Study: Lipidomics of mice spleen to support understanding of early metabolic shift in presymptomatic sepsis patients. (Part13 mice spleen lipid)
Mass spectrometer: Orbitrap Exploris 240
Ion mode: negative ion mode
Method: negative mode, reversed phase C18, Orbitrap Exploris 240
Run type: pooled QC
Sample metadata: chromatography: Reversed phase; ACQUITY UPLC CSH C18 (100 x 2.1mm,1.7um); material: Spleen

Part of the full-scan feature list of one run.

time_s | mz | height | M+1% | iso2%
403 | 239.949 | 5.9e5 | - | -
403 | 421.226 | 5.6e5 | - | -
403 | 225.897 | 5.4e5 | - | -
403 | 544.194 | 4.6e5 | 41 | -
403 | 217.865 | 4.3e5 | - | -
403 | 531.350 | 4.0e5 | 41 | -
403 | 610.254 | 3.6e5 | 44 | -
403 | 224.027 | 3.3e5 | - | -
403 | 339.200 | 2.7e5 | - | -
403 | 229.921 | 2.6e5 | - | -
403 | 878.215 | 1.8e6 | - | -
403 | 877.126 | 1.3e6 | 84 | 69
403 | 297.047 | 7.8e5 | - | -
403 | 545.346 | 3.9e5 | 31 | -
403 | 387.097 | 3.8e5 | 29 | -
404 | 313.078 | 2.2e6 | 22 | 14
404 | 371.066 | 6.1e5 | 31 | 16
404 | 240.059 | 3.9e5 | - | -
404 | 981.226 | 3.0e5 | 92 | 100
404 | 1019.201 | 3.0e5 | 64 | 60
404 | 1017.203 | 2.6e5 | 88 | -
404 | 241.056 | 3.2e5 | - | -
405 | 1095.219 | 5.9e5 | 86 | 98
405 | 737.537 | 5.0e5 | 44 | 36
406 | 815.553 | 1.2e6 | 44 | -
406 | 743.138 | 4.2e5 | - | -
406 | 945.510 | 3.9e5 | 47 | -
406 | 1043.170 | 2.7e5 | - | -
407 | 877.524 | 6.8e5 | 53 | 17
407 | 883.539 | 4.1e5 | 45 | -
408 | 976.132 | 7.6e5 | 77 | 70
408 | 818.067 | 4.9e5 | 63 | 71
408 | 962.080 | 1.2e6 | 88 | 67
408 | 952.051 | 9.3e5 | 78 | 96
408 | 967.103 | 7.2e5 | - | -
408 | 880.153 | 2.9e5 | - | -
408 | 881.154 | 2.8e5 | - | -
408 | 882.153 | 2.7e5 | 40 | -
409 | 933.127 | 1.9e6 | 65 | 51
409 | 968.102 | 9.2e5 | 60 | 38
409 | 799.137 | 6.2e5 | 82 | -
409 | 803.194 | 4.9e5 | 79 | 49
409 | 853.137 | 4.2e5 | 80 | 91
409 | 944.019 | 2.6e5 | 64 | 40
410 | 909.550 | 6.7e5 | 49 | 21
412 | 947.178 | 1.5e6 | 87 | 71
412 | 738.507 | 6.8e5 | 37 | -
412 | 918.547 | 5.6e5 | 51 | 23
412 | 876.146 | 5.2e5 | - | -
412 | 802.128 | 4.3e5 | - | -
412 | 980.518 | 3.2e5 | 51 | 36
412 | 929.132 | 2.1e6 | 82 | 102
412 | 956.151 | 1.5e6 | 83 | 77
412 | 966.104 | 8.9e5 | - | -
413 | 950.176 | 6.1e5 | 51 | -
413 | 984.050 | 3.6e5 | 89 | 60
414 | 1011.126 | 1.9e6 | 60 | -
414 | 1038.079 | 9.6e5 | 84 | 79
414 | 801.129 | 5.4e5 | - | -
414 | 983.051 | 3.4e5 | - | -
414 | 1028.050 | 1.8e6 | 82 | 102
414 | 770.513 | 8.0e5 | 59 | 23
416 | 1018.022 | 8.0e5 | 87 | -
416 | 952.133 | 2.7e5 | - | -
416 | 1020.019 | 1.0e6 | 72 | 58
416 | 818.516 | 2.9e5 | 52 | -
416 | 1147.091 | 2.8e5 | 64 | 44
416 | 1056.048 | 2.5e5 | 87 | 50
417 | 958.072 | 7.8e5 | 63 | 56
417 | 956.072 | 5.6e5 | 83 | -
417 | 1027.068 | 3.0e5 | - | -
417 | 205.840 | 2.7e5 | - | -
417 | 207.837 | 2.6e5 | - | -
420 | 1083.150 | 5.5e5 | 80 | 75
420 | 1104.067 | 4.4e5 | 74 | 55
420 | 810.528 | 3.1e5 | - | -
421 | 1102.067 | 3.9e5 | 96 | -
421 | 1026.066 | 3.4e5 | - | -
422 | 341.049 | 2.7e5 | - | -
423 | 782.637 | 1.3e6 | 47 | 13
423 | 967.173 | 8.0e5 | 86 | 86
423 | 1081.166 | 4.2e5 | 91 | -
423 | 1030.168 | 2.6e5 | 86 | 82
423 | 1005.150 | 2.5e5 | 62 | -
423 | 879.124 | 8.2e5 | 57 | 26
423 | 219.845 | 6.4e5 | - | -
424 | 876.575 | 1.1e6 | 55 | 18
424 | 221.842 | 4.2e5 | - | -
425 | 874.160 | 2.9e5 | - | -
425 | 986.468 | 2.4e5 | 58 | 26
425 | 856.510 | 5.8e5 | 50 | 19
425 | 918.481 | 4.2e5 | 55 | 20
425 | 871.184 | 3.3e5 | - | -
425 | 945.203 | 2.4e5 | - | -
428 | 836.581 | 4.5e5 | 55 | 23
428 | 902.591 | 4.1e5 | 63 | 19
428 | 894.088 | 2.4e5 | 63 | -
430 | 948.071 | 3.3e5 | 67 | -
431 | 886.060 | 9.8e5 | 64 | -
431 | 859.198 | 9.1e5 | 69 | -
431 | 937.176 | 4.6e5 | - | -
431 | 931.202 | 3.0e5 | - | -
431 | 888.059 | 1.3e6 | 61 | 68
431 | 815.232 | 9.6e5 | 63 | 50
431 | 930.199 | 2.8e5 | - | -
431 | 920.166 | 2.6e5 | - | -
432 | 863.161 | 1.7e6 | 79 | 67
432 | 934.130 | 3.7e5 | 79 | -
433 | 916.146 | 1.6e6 | 73 | 55
433 | 844.532 | 6.2e5 | 44 | 13
433 | 861.197 | 6.1e5 | 56 | -
433 | 855.135 | 4.1e5 | 71 | 42
433 | 853.135 | 3.5e5 | - | -
433 | 901.246 | 3.4e5 | 80 | 52
433 | 956.101 | 3.3e5 | 82 | 102
433 | 906.502 | 3.2e5 | 54 | 17
433 | 974.489 | 2.5e5 | 52 | -
433 | 817.158 | 2.5e6 | 79 | 69
433 | 854.139 | 4.1e5 | - | -
434 | 727.108 | 1.2e6 | 73 | 54
434 | 938.176 | 3.3e5 | - | -
434 | 946.071 | 2.6e5 | 86 | -
435 | 931.145 | 5.1e5 | 76 | 106
435 | 1010.143 | 3.2e5 | - | -
437 | 895.154 | 2.0e6 | 55 | -
437 | 803.103 | 8.2e5 | - | -
437 | 804.105 | 7.3e5 | 77 | 45
437 | 1015.507 | 7.0e5 | 58 | 21
437 | 1083.494 | 3.5e5 | 63 | -
438 | 953.537 | 1.3e6 | 49 | 20
438 | 801.126 | 5.4e5 | 76 | -
438 | 1021.523 | 3.5e5 | 57 | -
439 | 1095.219 | 2.9e5 | 94 | 96
439 | 868.189 | 2.5e5 | - | -
439 | 371.066 | 1.7e6 | 30 | 18
439 | 298.047 | 4.8e5 | - | -
439 | 445.085 | 4.6e5 | 40 | 27
439 | 869.186 | 3.5e5 | - | -
439 | 314.078 | 3.1e5 | - | -
439 | 945.202 | 3.0e5 | - | -
439 | 299.043 | 2.9e5 | - | -
440 | 297.047 | 2.2e6 | - | -
440 | 976.133 | 4.4e5 | 82 | 90
440 | 224.027 | 3.7e5 | - | -
440 | 760.513 | 3.6e5 | 48 | -
440 | 225.025 | 2.5e5 | - | -
440 | 1027.231 | 1.1e6 | 98 | 84
440 | 373.045 | 2.8e5 | 34 | -
441 | 894.155 | 2.2e6 | - | -
441 | 877.214 | 1.6e6 | 77 | 68
441 | 313.078 | 1.3e6 | - | -
441 | 897.152 | 5.8e5 | 40 | -
441 | 240.059 | 3.8e5 | - | -
441 | 878.523 | 3.4e5 | - | -
441 | 387.097 | 3.0e5 | 33 | 20
441 | 299.026 | 2.9e5 | - | -
441 | 872.185 | 2.5e5 | - | -
441 | 999.129 | 2.5e5 | - | -
442 | 239.060 | 2.3e6 | - | -
442 | 889.251 | 7.6e5 | 72 | 67
442 | 816.531 | 6.8e5 | 56 | 40
442 | 910.522 | 2.8e5 | - | -
442 | 894.547 | 1.9e6 | 53 | 15
442 | 956.517 | 1.1e6 | 50 | 18
442 | 830.494 | 3.9e5 | 52 | 23
442 | 881.211 | 2.8e5 | 42 | -
442 | 884.518 | 2.5e5 | - | -
443 | 1024.504 | 5.0e5 | 60 | -
444 | 877.125 | 1.1e6 | - | -
444 | 878.126 | 9.7e5 | - | -
444 | 880.123 | 4.6e5 | 50 | 23
444 | 843.549 | 2.7e5 | - | -
444 | 962.534 | 4.2e5 | - | -
445 | 221.025 | 6.2e5 | - | -
445 | 911.571 | 3.8e5 | 65 | 17
446 | 967.174 | 6.9e5 | 90 | 86
446 | 215.868 | 2.5e5 | - | -
446 | 210.950 | 8.8e5 | - | -
446 | 256.955 | 8.0e5 | - | -
446 | 493.242 | 4.8e5 | - | -
446 | 299.002 | 3.8e5 | - | -
446 | 669.142 | 2.7e5 | - | -
447 | 1043.173 | 4.2e5 | 81 | 87
447 | 607.138 | 2.9e5 | 62 | 36
448 | 746.512 | 1.5e6 | - | -
449 | 720.497 | 3.8e5 | - | -
450 | 878.589 | 3.6e5 | 63 | -
450 | 912.030 | 2.8e5 | - | -
450 | 913.029 | 3.1e5 | 90 | 64
451 | 968.089 | 8.0e5 | 82 | 98
451 | 931.108 | 4.1e5 | - | -
451 | 242.944 | 3.3e5 | - | -
452 | 960.051 | 8.7e5 | 61 | -
452 | 958.056 | 6.6e5 | 91 | -
452 | 953.052 | 5.8e5 | - | -
452 | 916.113 | 2.7e5 | - | -
452 | 953.180 | 2.6e5 | - | -
452 | 203.074 | 6.0e5 | - | -
452 | 921.565 | 3.6e5 | - | -
453 | 747.516 | 1.6e6 | 46 | -
453 | 203.087 | 1.3e6 | - | -
453 | 859.184 | 1.2e6 | 78 | 86
453 | 954.049 | 6.9e5 | 67 | -
453 | 982.088 | 6.8e5 | 74 | 75
453 | 920.082 | 4.0e5 | - | -
453 | 921.085 | 3.9e5 | - | -
453 | 944.021 | 3.7e5 | 67 | 56
453 | 918.206 | 3.4e5 | - | -
453 | 946.157 | 3.2e5 | - | -
453 | 888.108 | 3.1e5 | - | -
453 | 918.479 | 2.9e5 | - | -
454 | 671.100 | 1.3e6 | 52 | 40
454 | 749.580 | 1.2e6 | 45 | -
454 | 892.172 | 1.1e6 | - | -
454 | 930.113 | 7.4e5 | - | -
454 | 811.127 | 6.2e5 | 73 | 56
454 | 803.103 | 5.0e5 | - | -
454 | 982.534 | 4.9e5 | - | -
454 | 856.510 | 4.2e5 | - | -
454 | 881.154 | 3.5e5 | - | -
454 | 653.087 | 1.9e6 | 56 | 36
454 | 861.548 | 9.8e5 | 48 | -
454 | 952.052 | 7.6e5 | - | -
454 | 790.531 | 6.4e5 | - | -
454 | 744.252 | 5.4e5 | - | -
454 | 880.152 | 3.8e5 | - | -
454 | 919.206 | 3.2e5 | - | -
454 | 581.497 | 2.7e5 | - | -
454 | 942.020 | 2.5e5 | - | -
455 | 920.561 | 7.2e5 | - | -
455 | 853.134 | 6.1e5 | 63 | 104
455 | 956.123 | 5.7e5 | 63 | -
455 | 567.088 | 4.6e5 | 56 | -
455 | 744.027 | 3.7e5 | - | -
455 | 858.188 | 3.5e5 | - | -
455 | 1050.518 | 2.6e5 | - | -
455 | 962.079 | 6.7e5 | 95 | 79
455 | 938.105 | 4.9e5 | - | -
455 | 931.152 | 4.6e5 | - | -
456 | 789.526 | 2.2e6 | - | -
456 | 580.495 | 6.2e5 | - | -
456 | 894.483 | 4.6e5 | - | -
456 | 521.083 | 3.9e5 | - | -
456 | 732.103 | 2.8e5 | - | -
457 | 953.122 | 1.1e6 | - | -
457 | 203.082 | 6.6e5 | - | -
457 | 832.511 | 6.3e5 | 35 | -
457 | 804.105 | 3.6e5 | - | -
457 | 920.207 | 3.6e5 | - | -
457 | 744.563 | 1.2e6 | 49 | 14
457 | 201.071 | 3.9e5 | - | -
458 | 954.123 | 1.1e6 | 96 | -
458 | 967.174 | 5.9e5 | 90 | 92
458 | 865.165 | 2.4e5 | - | -
459 | 685.151 | 1.1e6 | 64 | 46
459 | 864.166 | 2.6e5 | - | -
459 | 683.172 | 2.5e5 | - | -
459 | 879.120 | 6.7e5 | 52 | -
459 | 863.164 | 2.6e5 | - | -
460 | 932.517 | 1.3e6 | 48 | 20
460 | 877.120 | 5.5e5 | 84 | -
460 | 854.523 | 4.1e5 | - | -
460 | 1013.088 | 2.9e5 | 85 | 72
461 | 505.051 | 1.5e6 | 47 | 38
461 | 445.084 | 1.3e6 | - | -
461 | 900.121 | 7.0e5 | 76 | -
461 | 916.165 | 5.2e5 | 70 | 48
461 | 828.196 | 3.9e5 | - | -
461 | 819.550 | 3.7e5 | 60 | -
461 | 890.090 | 3.7e5 | - | -
461 | 668.216 | 3.7e5 | - | -
461 | 824.184 | 2.5e5 | - | -
461 | 886.520 | 2.5e5 | 75 | -
461 | 870.547 | 2.5e6 | 45 | 12
461 | 872.185 | 2.1e6 | - | -
461 | 836.543 | 2.0e6 | 49 | 16
461 | 757.191 | 1.9e6 | - | -
461 | 829.193 | 1.5e6 | 70 | 50
461 | 758.191 | 1.5e6 | 77 | 38
461 | 641.106 | 1.1e6 | 49 | 35
461 | 373.045 | 4.6e5 | - | -
461 | 857.120 | 3.9e5 | 78 | 61
461 | 891.090 | 3.7e5 | - | -
461 | 942.068 | 3.4e5 | 85 | -
461 | 447.082 | 3.4e5 | 32 | -
461 | 860.518 | 3.3e5 | 41 | -
461 | 970.172 | 3.1e5 | - | -
461 | 1062.476 | 3.1e5 | - | -
461 | 669.214 | 2.9e5 | - | -
461 | 834.564 | 2.8e5 | 65 | -
461 | 925.138 | 2.5e5 | - | -
461 | 993.488 | 2.5e5 | - | -
462 | 952.095 | 8.9e5 | 69 | -
462 | 792.531 | 7.3e5 | 58 | -
462 | 1068.492 | 2.6e5 | - | -
463 | 820.189 | 1.7e6 | 71 | 57
463 | 667.215 | 6.2e5 | - | -
463 | 938.534 | 5.7e5 | 52 | -
463 | 446.085 | 5.5e5 | - | -
463 | 879.212 | 2.5e5 | 62 | -
463 | 1000.504 | 5.8e5 | 60 | -
463 | 847.086 | 5.7e5 | 82 | 91
463 | 923.140 | 3.2e5 | - | -
464 | 882.055 | 1.3e6 | - | -
465 | 884.053 | 1.5e6 | 61 | 55
465 | 898.080 | 4.5e5 | 50 | -
465 | 944.065 | 3.7e5 | 63 | 36
467 | 883.056 | 1.0e6 | - | -
467 | 968.099 | 8.4e5 | 60 | -
467 | 966.103 | 7.4e5 | 76 | -
467 | 976.133 | 5.5e5 | 83 | 68
467 | 219.845 | 4.7e5 | - | -
467 | 887.051 | 4.5e5 | 57 | -
467 | 221.025 | 3.9e5 | - | -
467 | 249.978 | 3.8e5 | - | -
467 | 971.100 | 3.7e5 | 68 | -
467 | 221.842 | 3.0e5 | - | -
467 | 688.492 | 2.9e5 | - | -
467 | 957.073 | 2.6e5 | - | -
467 | 207.837 | 2.5e5 | - | -
467 | 210.950 | 6.9e5 | - | -
467 | 299.002 | 3.4e5 | - | -
469 | 341.049 | 2.4e5 | - | -
470 | 844.032 | 4.8e5 | 55 | 63
470 | 842.035 | 3.8e5 | 66 | -
471 | 905.153 | 5.4e5 | - | -
472 | 862.092 | 2.6e6 | 65 | 82
472 | 854.061 | 2.2e6 | 51 | 42
472 | 852.063 | 1.9e6 | 66 | -
472 | 932.101 | 1.4e6 | - | -
472 | 933.105 | 1.3e6 | 85 | 48
472 | 922.076 | 1.1e6 | 85 | 101
472 | 872.119 | 1.1e6 | 54 | 54
472 | 1030.046 | 5.3e5 | 70 | 43
472 | 958.063 | 4.0e5 | 73 | 107
472 | 1020.017 | 2.8e5 | 63 | 53
472 | 815.176 | 7.6e5 | 81 | -
472 | 1028.049 | 4.8e5 | 85 | -
473 | 898.189 | 8.9e5 | 48 | 31
473 | 939.161 | 7.2e5 | 86 | -
473 | 1011.130 | 5.7e5 | 58 | 28
473 | 892.171 | 3.1e5 | - | -
473 | 906.152 | 3.1e5 | 56 | 25
474 | 1007.148 | 1.5e6 | 90 | 82
474 | 897.188 | 7.9e5 | - | -
474 | 896.188 | 7.8e5 | - | -
474 | 903.155 | 7.7e5 | 78 | -
474 | 879.594 | 6.5e5 | - | -
474 | 256.955 | 5.7e5 | - | -
474 | 1038.077 | 4.6e5 | 90 | 81
474 | 808.508 | 3.1e5 | 44 | -
474 | 942.159 | 3.0e5 | 65 | 30
474 | 820.154 | 2.7e5 | 46 | -
474 | 803.105 | 2.2e6 | - | -
474 | 804.106 | 1.9e6 | 70 | 44
474 | 929.132 | 6.4e5 | 78 | 104
474 | 866.161 | 3.2e5 | - | -
475 | 863.163 | 1.0e6 | 77 | -
475 | 868.465 | 5.6e5 | 50 | -
475 | 956.148 | 3.6e5 | 78 | 78
475 | 814.539 | 3.5e5 | 53 | -
475 | 874.482 | 2.5e5 | - | -
476 | 878.591 | 1.2e6 | - | -
476 | 896.563 | 6.6e5 | 53 | 17
476 | 493.242 | 3.4e5 | - | -
476 | 880.597 | 2.5e5 | 31 | -
476 | 806.495 | 9.0e5 | 53 | -
476 | 958.533 | 3.9e5 | 48 | -
476 | 936.453 | 2.8e5 | 58 | -
478 | 1050.154 | 1.8e6 | 87 | 84
478 | 765.548 | 3.8e5 | - | -
478 | 773.533 | 3.4e5 | 45 | -
478 | 1101.134 | 2.7e5 | 94 | -
479 | 879.128 | 3.0e5 | - | -
480 | 1027.154 | 3.2e5 | - | -
480 | 1027.192 | 3.0e5 | - | -
480 | 714.508 | 2.5e5 | - | -
480 | 440.888 | 2.8e5 | - | -
481 | 1044.177 | 6.5e5 | 99 | 59
481 | 1063.229 | 6.4e5 | - | -
481 | 1103.050 | 2.9e5 | - | -
481 | 1101.053 | 2.7e5 | - | -
482 | 1057.044 | 3.3e5 | - | -
482 | 1053.108 | 7.1e5 | - | -
482 | 897.150 | 6.6e5 | - | -
482 | 1072.179 | 6.2e5 | 79 | 63
482 | 995.124 | 5.1e5 | 78 | -
482 | 1070.062 | 4.3e5 | - | -
482 | 371.065 | 2.7e5 | - | -
483 | 1019.221 | 2.2e6 | 99 | -
483 | 987.211 | 1.4e6 | 52 | 35
483 | 953.104 | 1.1e6 | - | -
483 | 1067.119 | 4.9e5 | - | -
483 | 1048.116 | 4.9e5 | - | -
483 | 1103.134 | 3.6e5 | 108 | -
483 | 1013.232 | 3.6e5 | - | -
483 | 1030.154 | 3.1e5 | - | -
483 | 300.044 | 3.0e5 | - | -
483 | 742.161 | 1.6e6 | - | -
483 | 985.212 | 9.3e5 | 90 | -
